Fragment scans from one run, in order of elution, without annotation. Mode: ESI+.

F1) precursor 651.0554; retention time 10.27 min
157.1065|100
361.1839|91
453.2499|83
351.1854|78
431.2379|73
482.2730|73
395.2153|73
424.2354|72
447.2530|71
331.1780|70
366.1934|68
477.2561|68
389.2142|66
205.1257|63
380.7090|62
117.0786|59
583.3401|58
649.0267|57
438.2450|57
419.2203|54
99.0719|54
491.2755|52

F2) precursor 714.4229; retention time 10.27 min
432.2264|100
658.3790|92
658.7200|74
409.2244|67
117.0799|66
403.2107|65
133.0728|62
461.2447|61
490.2664|61
447.2502|60
658.0472|58
467.2605|58
377.1784|56
490.7610|55
461.7484|54
438.2477|52
435.2131|51
692.3956|50
380.2102|46
712.4022|44
519.7895|43
548.2988|43

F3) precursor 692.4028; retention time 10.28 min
692.4025|100
644.0435|4
643.7089|3
117.0783|3
447.2490|2
405.2068|2
672.7249|2
673.0588|2
313.1716|2
682.3766|2
467.2631|2
424.2259|1
409.2303|1
475.2617|1
505.2860|1
644.3811|1
674.8691|1
175.1172|1
157.0891|1
388.2052|1
351.1900|1
197.0955|1

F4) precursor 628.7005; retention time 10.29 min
628.7006|100
447.2513|5
175.1166|5
108.0754|4
563.3303|3
496.2797|3
467.2672|3
491.2732|2
622.3557|2
389.2153|2
564.3238|2
438.2368|2
621.3607|2
380.2108|2
505.2826|2
99.0681|2
627.1066|2
390.2199|2
197.1039|2
409.2256|2
554.3141|2
445.2410|2

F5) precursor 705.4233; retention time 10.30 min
468.2500|100
658.3804|82
702.0659|78
658.0522|77
410.2175|73
702.4029|72
563.3223|70
701.7305|70
505.2844|69
447.2509|68
175.1164|66
439.2387|64
702.7379|60
681.3714|59
381.1969|58
391.1928|55
275.1210|52
117.0793|50
496.2805|50
417.2249|48
526.2879|45
419.2182|44

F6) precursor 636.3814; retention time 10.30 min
402.2238|100
460.2532|93
433.2380|77
117.0785|73
431.2404|70
380.2106|64
447.2507|62
389.2172|58
438.2485|55
505.2876|54
233.1533|51
467.2632|49
518.2972|47
351.1888|47
491.2722|47
460.7588|46
115.0648|43
409.7276|43
255.1312|42
489.2799|39
373.2011|39
563.3284|39

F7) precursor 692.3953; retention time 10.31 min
692.3953|100
447.2448|3
644.0366|2
438.2411|2
389.2038|2
475.2591|2
621.3505|1
453.2477|1
505.2799|1
563.3196|1
463.2402|1
359.1889|1
643.6990|1
117.0793|1
115.0618|1
417.2184|1
409.2202|1
643.3608|1
679.3864|1
331.1703|1
402.2152|1
175.1147|1

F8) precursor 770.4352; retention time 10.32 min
770.4357|100
721.7421|8
722.0789|8
721.4043|3
722.4097|3
453.2464|3
707.0659|3
366.1793|2
692.3955|2
753.4075|2
723.0677|2
504.2743|2
653.3534|2
468.2484|2
722.7486|2
158.0777|2
133.0698|2
520.2769|2
446.2433|2
352.1675|2
555.2988|2
417.2201|2

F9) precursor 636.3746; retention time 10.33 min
409.2252|100
344.1815|77
489.2647|77
375.1975|74
380.2051|73
460.2511|70
467.2563|69
117.0794|63
431.2361|59
438.2400|58
431.7334|56
331.1743|52
459.2438|50
549.3052|49
603.3310|49
313.1659|46
351.1853|45
373.1970|45
505.2805|44
233.1500|39
496.2789|38
175.1142|38

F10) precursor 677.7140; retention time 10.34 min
677.7130|100
674.8643|6
505.2713|4
675.1091|4
424.2232|3
675.3643|3
447.2391|2
629.6900|2
233.1440|2
675.6235|2
540.2946|2
642.3501|2
628.6852|2
535.2832|2
629.0197|2
629.3564|2
482.2512|2
648.3594|2
621.3478|2
482.7559|2
115.0608|2
313.1628|2

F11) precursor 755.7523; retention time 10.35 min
755.7518|100
707.0609|8
706.7254|7
707.3955|7
707.7321|4
702.0472|3
692.3811|3
475.2529|2
477.2469|2
708.7087|2
439.2267|2
468.2442|2
593.3148|2
99.0697|2
403.1980|2
108.0730|2
419.2129|2
233.7908|2
388.1954|2
533.2878|2
754.0380|2
701.3865|1

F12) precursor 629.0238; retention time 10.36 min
629.0242|100
447.2419|3
389.2054|2
505.2755|2
438.2372|2
563.3149|2
621.3465|1
380.2046|1
371.1991|1
351.1849|1
467.2526|1
409.2218|1
448.2433|1
117.0780|1
390.2065|1
496.7693|1
622.3514|1
525.2924|1
380.7031|1
467.7584|1
175.1139|1
496.2797|1

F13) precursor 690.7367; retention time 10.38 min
447.2428|100
643.3533|91
417.2177|90
389.2103|87
475.2540|80
388.2005|78
405.1982|76
687.3767|72
505.2747|70
347.1660|63
644.3729|62
417.7175|57
380.1983|55
409.2190|50
191.1054|49
371.1994|47
351.1879|47
679.3823|47
563.3077|47
687.0541|45
197.0922|43
429.2349|42

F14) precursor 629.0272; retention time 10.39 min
629.0276|100
447.2464|3
505.2812|2
380.2069|2
371.2038|2
525.2937|2
621.3510|2
389.2112|2
438.2379|1
563.3185|1
117.0775|1
467.2589|1
409.2258|1
380.7040|1
622.3593|1
409.7274|1
496.2777|1
233.1503|1
351.1873|1
331.1720|1
342.1815|1
313.1632|1

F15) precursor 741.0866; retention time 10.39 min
741.0873|100
692.3953|5
692.7323|4
692.0563|3
693.3997|2
482.2694|2
388.2029|2
693.0645|2
431.2315|1
439.2330|1
321.6603|1
388.6983|1
453.2495|1
403.2114|1
432.7282|1
395.2044|1
738.4411|1
179.0818|1
245.1277|1
482.7602|1
721.3995|1
175.1141|1

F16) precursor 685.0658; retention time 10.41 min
447.2428|100
409.2236|86
467.2577|78
475.2563|74
388.1998|73
446.2385|71
405.2030|69
629.0281|68
438.2408|57
380.2100|57
629.3587|54
628.6910|54
417.2216|52
359.1839|51
663.0477|51
321.1662|50
186.1021|49
347.1636|49
496.7824|43
389.2100|43
387.1876|39
562.8069|39

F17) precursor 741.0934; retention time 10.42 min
741.0947|100
692.0761|2
692.7335|2
692.4035|2
403.2120|2
438.2429|1
405.2043|1
677.7262|1
737.4329|1
373.1972|1
533.2936|1
738.4328|1
389.2129|1
535.2905|1
505.2816|1
739.4064|1
461.2403|1
504.2780|1
693.4039|1
151.0736|1
177.0966|1
468.2542|1

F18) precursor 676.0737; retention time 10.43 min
389.2121|100
628.6941|96
482.2660|81
629.0294|80
453.2461|78
395.2147|71
621.3596|71
438.2425|69
424.2309|67
447.2495|64
419.2183|63
361.1848|62
117.0784|57
540.8016|57
313.1695|56
535.2973|55
505.2830|49
477.2562|48
651.3688|45
563.3190|44
409.2264|43
453.7483|41

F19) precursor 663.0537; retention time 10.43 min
663.0528|100
563.3204|3
389.2137|3
157.1090|3
175.1165|3
431.2351|2
489.2694|2
380.2145|2
438.2458|2
491.2704|2
431.7309|2
547.3077|2
505.2862|2
621.3569|2
402.2148|2
108.0757|2
371.2029|2
607.3505|1
409.2236|1
467.2722|1
233.1523|1
371.2345|1

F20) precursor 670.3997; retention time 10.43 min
453.2520|100
409.2271|72
482.2659|66
395.2102|64
402.2167|62
117.0797|58
628.7006|55
467.2653|54
424.2316|49
313.1681|48
477.2607|46
361.1844|44
511.2860|44
668.3353|44
419.2191|43
431.2366|43
375.2001|41
460.2547|41
496.2859|39
380.2079|38
175.1166|37
505.2828|37

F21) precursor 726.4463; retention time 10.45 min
726.4468|100
677.7479|4
447.2667|2
678.0812|2
117.0829|2
677.4145|2
133.0775|1
678.4223|1
380.2197|1
439.2556|1
526.3123|1
679.4136|1
388.2214|1
460.7721|1
361.1957|1
724.7681|1
569.3427|1
453.2701|1
417.2364|1
468.2692|1
475.2753|1
389.2310|1

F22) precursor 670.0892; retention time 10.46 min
667.6431|100
667.3981|81
424.2457|77
667.8980|74
453.2652|74
117.0832|64
511.3022|61
438.2638|59
389.2271|57
668.1531|57
540.3258|53
563.3396|51
175.1223|51
395.2294|48
380.2289|42
668.4019|42
482.2849|42
447.2674|41
475.2742|40
419.2406|40
409.2420|38
648.3979|38

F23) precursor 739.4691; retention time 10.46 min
735.7769|100
736.4493|87
736.1117|54
432.2425|49
736.7836|46
725.4189|41
438.2588|38
737.4549|35
692.0861|35
563.3408|32
519.3018|32
467.2837|29
377.1989|28
410.2290|28
461.2680|28
621.3787|27
692.4247|27
432.7482|27
490.7861|27
461.7636|26
665.4076|25
403.2204|25

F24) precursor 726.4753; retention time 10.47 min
726.4747|100
678.1086|2
677.7800|1
482.3006|1
677.4395|1
679.4485|1
497.3067|1
381.2282|1
533.3389|1
468.2848|1
438.2757|1
117.0894|1
410.2504|1
439.2699|1
475.2938|1
525.3243|1
511.3306|1
424.7620|1
438.7801|1
623.3882|1
621.4070|1
724.4771|1

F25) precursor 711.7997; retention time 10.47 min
711.7991|100
663.1016|8
663.4355|5
662.7650|5
175.1277|2
233.1729|2
388.2309|2
692.4477|2
663.7670|2
197.1070|2
621.4069|2
664.1010|2
409.7573|2
563.3616|2
491.3024|2
678.4107|2
475.2946|2
419.2461|2
662.9922|2
678.4460|2
667.6784|2
387.2293|2

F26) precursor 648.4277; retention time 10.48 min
648.4271|100
389.2434|5
117.0878|3
505.3186|3
646.7535|3
99.0824|3
467.2976|3
564.3685|3
380.2387|3
313.1881|2
447.2855|2
496.3220|2
371.2310|2
437.2712|2
115.0729|2
525.8456|2
563.3650|2
215.1563|2
628.7439|2
438.2766|2
496.8263|2
409.2563|2

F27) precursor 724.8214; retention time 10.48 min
677.4413|100
721.7974|63
677.7755|56
721.1284|55
721.4604|51
621.4072|46
722.4518|45
410.2483|44
381.2278|43
438.2754|43
373.2311|42
391.2197|42
446.2713|40
468.2901|39
409.2559|38
447.2837|38
526.3260|38
431.7728|37
496.3195|35
497.3111|35
678.1066|33
497.8112|31

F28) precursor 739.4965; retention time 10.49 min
735.8066|100
736.4765|93
736.1418|80
490.3019|58
461.2790|55
389.2435|55
548.3431|40
663.0923|39
737.4810|36
432.2611|36
133.0818|36
519.3221|36
505.3232|36
313.1870|33
447.2841|33
621.4039|32
461.7816|29
665.4285|28
409.2574|27
577.8694|27
380.2352|27
692.4545|25

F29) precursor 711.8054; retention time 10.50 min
711.8066|100
662.7689|3
463.2802|2
663.4468|2
663.1060|2
447.2861|2
389.2453|2
475.8035|2
505.3258|2
409.2577|1
417.2601|1
679.4431|1
695.4443|1
637.4053|1
380.2409|1
117.0897|1
503.3081|1
359.2210|1
431.2803|1
475.2995|1
621.4049|1
663.7703|1

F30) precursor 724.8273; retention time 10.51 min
721.4637|100
721.8050|99
721.1379|75
505.3244|62
117.0885|61
677.4436|60
447.2873|50
409.2561|50
621.4115|46
409.7634|44
389.2425|42
468.2919|41
677.7792|40
439.2722|39
497.8155|36
381.2311|36
496.3170|36
623.3923|36
439.7728|36
722.1417|34
186.1233|34
380.7452|34

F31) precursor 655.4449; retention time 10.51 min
409.2568|100
373.2348|99
438.2797|89
117.0874|82
402.2513|81
447.2857|77
431.2690|66
389.2446|65
380.2390|64
233.1703|63
489.3118|58
460.2951|57
518.3355|56
554.3651|52
653.4287|52
460.7924|51
496.3257|49
375.2323|48
431.7765|48
351.2168|42
621.4099|40
491.3117|38

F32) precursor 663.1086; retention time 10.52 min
663.1090|100
402.2540|2
389.2490|2
563.3693|1
460.2952|1
433.2720|1
447.2874|1
375.2294|1
438.2829|1
505.3318|1
491.3089|1
621.4141|1
518.3401|1
117.0887|1
409.2649|1
431.7729|1
518.8375|1
313.1938|1
607.3975|1
409.7658|1
431.2769|1

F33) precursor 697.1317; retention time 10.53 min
697.1298|100
648.7672|5
117.0881|5
467.3002|4
648.4297|3
648.0968|3
678.1204|3
694.1102|3
677.4417|3
453.2842|3
419.2566|3
447.2861|3
569.3625|3
158.9612|3
677.7820|2
166.1232|2
215.1443|2
678.4465|2
424.2715|2
505.3243|2
405.2388|2
409.2652|2

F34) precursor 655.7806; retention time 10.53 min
447.2870|100
431.2722|83
402.2534|63
496.3187|60
409.2602|58
563.3693|58
344.2157|54
491.3100|52
233.1712|52
438.7853|51
389.2434|50
117.0900|50
373.2306|49
460.2948|49
467.3050|48
518.3340|48
380.2391|47
653.4274|47
433.2727|45
460.7936|44
402.7519|44
438.2813|44

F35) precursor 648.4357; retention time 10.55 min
648.4360|100
645.6705|3
505.3285|2
447.2885|2
389.2455|2
621.4150|2
117.0901|2
645.4199|1
563.3726|1
409.2603|1
438.2808|1
496.3245|1
645.9213|1
380.2430|1
525.3450|1
467.3046|1
646.1689|1
331.2057|1
186.1214|1
496.8203|1
487.3149|1
506.3337|1

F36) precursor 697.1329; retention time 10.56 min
697.1323|100
648.4305|3
389.2455|2
477.2963|2
361.2177|2
649.1016|2
409.2608|2
648.7681|2
157.1210|1
482.3108|1
453.2966|1
482.8091|1
648.1064|1
447.2969|1
621.4073|1
649.4401|1
313.1973|1
380.2439|1
511.3320|1
679.4520|1
424.7642|1
453.7847|1

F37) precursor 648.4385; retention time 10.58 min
648.4396|100
645.6730|4
505.3321|3
645.9235|2
409.2634|2
389.2499|2
447.2895|2
645.4192|1
438.2860|1
621.4152|1
467.3063|1
380.2455|1
563.3741|1
646.1728|1
429.2770|1
496.3248|1
438.7912|1
351.2225|1
175.1325|1
496.8257|1
371.2402|1
525.3491|1

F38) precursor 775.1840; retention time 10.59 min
775.1837|100
726.4807|4
726.1508|4
727.1567|3
696.8047|3
648.1090|3
726.8248|3
454.2762|2
649.1027|2
99.0801|2
482.3171|2
447.2955|2
682.1296|2
467.3030|2
460.3011|2
727.4736|2
697.1456|2
455.2741|2
697.4587|2
547.3659|2
431.2682|2
446.2821|2

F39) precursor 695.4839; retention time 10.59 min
648.4348|100
648.1018|93
648.7725|69
447.2886|46
649.1100|44
409.2664|43
482.3114|39
621.4166|37
453.2875|36
651.4261|34
419.2589|30
467.3013|29
409.7673|28
389.2491|27
593.3867|26
117.0918|26
351.2275|26
233.1755|25
361.2196|24
540.3485|23
395.2493|22
424.2711|22

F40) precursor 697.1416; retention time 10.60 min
697.1413|100
648.4377|2
648.7772|1
447.2919|1
115.0751|1
419.2652|1
424.7767|1
453.2921|1
389.2528|1
649.1111|1
438.2903|1
511.3354|1
679.4558|1
380.2470|1
371.2401|1
361.2227|1
489.3249|1
525.3524|1
233.1757|1
409.2650|1
157.1034|1
395.2493|1

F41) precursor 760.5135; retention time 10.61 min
760.5142|100
711.8121|7
712.1492|5
711.4814|4
648.1129|3
726.4802|2
432.2720|2
648.4393|2
712.4796|2
175.1334|2
696.8106|2
255.1580|2
432.7711|2
606.3950|2
512.3430|2
380.2526|2
758.8370|1
563.3766|1
503.8243|1
712.8248|1
477.3021|1
438.2883|1

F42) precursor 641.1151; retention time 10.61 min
447.2922|100
389.2518|67
438.2876|63
496.3307|60
409.2665|58
380.2483|56
467.3098|56
313.1942|52
505.3362|51
621.4197|44
409.7659|43
438.7881|37
525.3480|36
583.4003|35
351.2205|35
371.2399|34
467.8105|33
554.3735|32
175.1343|32
331.2101|32
448.2997|31
466.3018|30

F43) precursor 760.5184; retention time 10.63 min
760.5177|100
711.4828|4
711.8197|4
712.1467|4
549.3666|2
409.7661|2
410.2617|2
432.2703|1
438.2883|1
490.3160|1
439.2812|1
468.8005|1
697.1481|1
433.2821|1
526.3321|1
577.3868|1
461.7965|1
519.3377|1
723.4890|1
712.4936|1
482.3177|1
375.2303|1

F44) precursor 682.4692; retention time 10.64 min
682.4683|100
409.2725|2
679.4592|2
389.2485|2
662.7875|2
678.9458|2
157.1226|1
351.2291|1
117.0910|1
505.3345|1
431.2866|1
402.2637|1
447.2973|1
460.3083|1
431.7895|1
373.2398|1
496.3358|1
547.3684|1
331.2165|1
489.3190|1
563.3818|1
607.4114|1

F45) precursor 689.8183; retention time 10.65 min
648.4485|100
648.1109|91
424.7725|69
482.3206|62
380.2532|59
467.8111|56
424.2773|54
175.1348|53
667.7944|53
453.2943|51
648.7824|51
409.2741|50
361.2226|48
482.8197|47
438.7869|41
569.3765|41
431.7899|40
395.2522|40
453.7900|39
409.7661|39
667.4602|38
389.2557|37

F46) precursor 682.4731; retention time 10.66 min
682.4741|100
389.2539|2
380.2493|1
467.3104|1
460.3036|1
505.3396|1
679.4742|1
433.2864|1
402.2612|1
380.7495|1
447.2985|1
621.4269|1
645.6734|1
607.4146|1
460.8055|1
371.2445|1
491.3240|1
665.4554|1
438.2966|1
431.2827|1
373.2401|1
496.3368|1

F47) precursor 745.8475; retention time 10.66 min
745.8474|100
696.8173|6
697.1456|5
697.4778|4
468.3034|2
697.8194|2
467.3225|2
410.2667|2
698.1476|2
409.2772|1
447.2970|1
526.3465|1
505.3367|1
460.8088|1
489.3313|1
439.7904|1
726.8229|1
737.5160|1
468.8081|1
482.3168|1
424.2702|1
417.2703|1

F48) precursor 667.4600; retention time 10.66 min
667.4594|100
648.1190|9
648.4481|8
621.4380|4
505.3404|3
158.9675|3
409.7711|3
447.3049|3
648.7811|3
438.2917|3
331.2124|3
186.1296|2
175.1357|2
448.2960|2
255.1616|2
467.3178|2
313.2029|2
409.2778|2
488.3136|2
445.2772|2
663.7885|2
380.7555|2

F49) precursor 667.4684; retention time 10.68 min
667.4692|100
648.1228|5
563.3959|4
389.2595|3
447.3049|3
648.4560|2
505.3427|2
313.2085|2
409.7824|2
467.3260|2
496.8468|2
380.2502|2
496.3397|2
561.3745|2
438.8008|1
438.2919|1
506.3560|1
371.2497|1
664.1360|1
603.4241|1
564.3892|1
525.3551|1

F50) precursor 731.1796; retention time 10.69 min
731.1796|100
682.4786|7
682.1472|7
682.8151|5
215.1503|3
417.7758|3
711.8285|3
712.1666|3
621.4217|2
505.3561|2
711.5032|2
477.3109|2
431.2637|2
697.1503|2
175.1397|1
682.2142|1
351.2348|1
447.3062|1
460.3004|1
518.8469|1
679.4758|1
728.8534|1

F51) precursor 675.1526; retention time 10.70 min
373.2400|100
438.2985|86
460.3099|84
409.2750|84
433.2871|80
489.8324|62
467.3166|61
402.2668|58
431.2895|58
467.8207|58
389.2613|58
447.3080|56
186.1267|52
489.3355|52
375.2432|50
380.2557|50
117.0964|49
518.8495|46
525.3607|46
621.4360|46
547.3765|43
460.8140|42

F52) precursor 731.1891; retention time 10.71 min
731.1910|100
682.1500|5
682.8264|5
682.4888|4
389.2622|2
417.2808|2
683.1524|2
447.3093|2
417.7807|2
388.2571|1
683.4942|1
505.3471|1
446.3040|1
431.2991|1
651.4513|1
467.3249|1
477.3188|1
380.2613|1
711.4992|1
562.3940|1
489.8387|1
709.5055|1

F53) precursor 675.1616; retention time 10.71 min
431.2986|100
373.2501|92
467.3227|84
447.3083|83
375.2509|81
409.2817|73
389.2682|72
402.2752|68
438.3006|65
351.2345|63
518.8668|62
117.0936|53
433.2921|50
505.3474|48
431.7960|47
380.2587|46
547.3812|45
380.7592|45
331.2240|44
460.8168|40
179.1230|39
489.3421|39

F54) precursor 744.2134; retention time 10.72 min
696.8239|100
697.1675|90
497.3346|80
740.5232|78
467.3274|72
117.0947|65
697.4963|60
438.3014|60
741.1895|57
352.2288|55
740.8581|53
505.3533|48
468.3183|43
409.2790|43
526.3543|42
737.5259|41
331.2181|40
333.1994|40
447.3103|40
233.1832|40
391.2451|39
741.5253|38

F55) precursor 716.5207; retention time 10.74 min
716.5205|100
668.1525|7
667.8160|7
668.4878|6
667.4767|6
117.0957|4
583.4070|2
697.1727|2
668.8237|2
108.0884|2
380.2625|2
424.2901|2
389.2758|2
371.2560|2
409.7901|2
425.2982|2
511.3665|2
696.8371|2
511.8615|2
682.7429|2
453.3029|2
565.4193|2

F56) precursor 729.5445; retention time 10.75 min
682.4950|100
682.1580|68
682.8345|46
683.1559|40
475.3264|33
726.5142|28
417.2830|24
505.3587|23
446.3030|21
679.4904|20
191.1367|20
447.3152|19
380.2626|19
554.3932|19
117.0964|18
725.8622|17
562.4019|16
649.4722|15
525.3733|15
402.2772|15
375.2523|14
233.1857|14

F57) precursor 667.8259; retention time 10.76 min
667.8260|100
438.3107|2
505.3610|2
409.2862|2
447.3163|2
467.3340|2
563.4102|1
380.2630|1
389.2722|1
496.3549|1
525.3785|1
496.8564|1
621.4529|1
313.2161|1
351.2447|1
117.0969|1
554.4073|1
409.7885|1
467.8391|1
448.3246|1
495.3470|1
331.2250|1

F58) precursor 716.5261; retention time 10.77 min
716.5260|100
667.8235|9
668.1597|5
667.4854|4
682.4831|2
668.4944|2
477.3306|2
714.9991|2
409.2914|2
496.3515|1
438.3094|1
419.2834|1
709.5009|1
668.8261|1
447.3202|1
679.4941|1
395.2740|1
453.8165|1
540.3754|1
99.0848|1
593.4228|1
531.3805|1

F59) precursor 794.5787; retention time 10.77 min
794.5764|100
745.8771|24
746.2081|11
745.5445|10
746.5440|10
682.4966|6
667.4867|5
716.1712|5
716.5244|5
730.8709|5
682.8289|5
668.1746|4
716.8672|4
453.3101|4
682.1659|4
683.1957|4
667.8085|4
744.4904|4
365.2446|4
468.8303|3
144.0856|3
697.1760|3

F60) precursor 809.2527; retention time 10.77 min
809.2525|100
761.2191|8
667.4778|7
667.8224|7
731.1991|7
760.8875|6
731.5328|6
745.8795|6
458.3200|6
760.5506|6
746.2092|6
668.4915|6
745.5397|5
730.8657|5
682.1626|5
806.8788|5
756.5312|5
780.5930|5
737.5412|4
489.3566|4
765.2217|4
443.2479|4

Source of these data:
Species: Mus musculus
Acquired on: maXis
Study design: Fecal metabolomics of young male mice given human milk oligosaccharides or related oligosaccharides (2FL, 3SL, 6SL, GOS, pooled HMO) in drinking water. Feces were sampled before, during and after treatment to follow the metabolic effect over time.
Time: day after treatment: d12
Material: feces
Treatment: 2FL in drinking water
Treatment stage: Post-treatment
Method: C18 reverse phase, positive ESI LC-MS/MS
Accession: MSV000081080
